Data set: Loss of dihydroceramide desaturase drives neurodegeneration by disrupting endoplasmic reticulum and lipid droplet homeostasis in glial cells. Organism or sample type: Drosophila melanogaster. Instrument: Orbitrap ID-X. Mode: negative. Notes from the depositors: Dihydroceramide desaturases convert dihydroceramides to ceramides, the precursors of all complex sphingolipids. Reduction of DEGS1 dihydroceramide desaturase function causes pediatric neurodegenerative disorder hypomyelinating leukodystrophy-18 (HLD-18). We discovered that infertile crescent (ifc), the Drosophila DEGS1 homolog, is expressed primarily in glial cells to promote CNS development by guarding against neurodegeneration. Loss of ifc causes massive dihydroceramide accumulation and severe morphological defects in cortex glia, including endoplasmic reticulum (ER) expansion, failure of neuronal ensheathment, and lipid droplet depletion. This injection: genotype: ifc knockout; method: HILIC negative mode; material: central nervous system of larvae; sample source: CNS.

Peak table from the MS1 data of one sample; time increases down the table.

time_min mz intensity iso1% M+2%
8.59 550.829 2.1e3 - -
8.63 144.057 2.7e3 - -
8.63 702.852 2.7e3 - -
8.63 132.057 2.6e3 - -
8.63 158.036 2.5e3 - -
8.63 352.925 2.5e3 - -
8.63 115.040 2.2e3 - -
8.63 105.046 2.2e3 - -
8.66 93.001 2.3e4 - -
8.66 137.035 2.6e3 - -
8.66 724.824 2.5e3 - -
8.66 549.852 2.0e3 - -
8.69 94.980 6.2e3 - -
8.69 125.035 3.4e3 - -
8.69 86.025 2.2e3 - -
8.69 448.899 2.0e3 - -
8.72 94.990 9.6e3 - -
8.72 142.051 4.3e3 - -
8.72 392.878 3.6e3 - -
8.72 133.041 3.5e3 - -
8.72 94.030 2.5e3 - -
8.72 100.040 2.4e3 - -
8.72 93.035 2.4e3 - -
8.72 130.931 2.2e3 - -
8.75 526.887 2.7e4 - -
8.75 173.494 5.0e3 - -
8.75 111.020 3.4e3 - -
8.75 129.056 3.1e3 - -
8.75 120.057 2.9e3 - -
8.75 103.015 2.6e3 - -
8.78 86.974 9.6e3 - -
8.78 116.025 4.6e3 - -
8.78 109.041 3.8e3 - -
8.78 118.041 3.6e3 - -
8.78 162.982 2.8e3 - -
8.78 136.040 2.6e3 - -
8.78 360.951 2.3e3 - -
8.82 94.980 2.4e4 - -
8.82 112.004 2.8e3 - -
8.82 99.926 2.4e3 - -
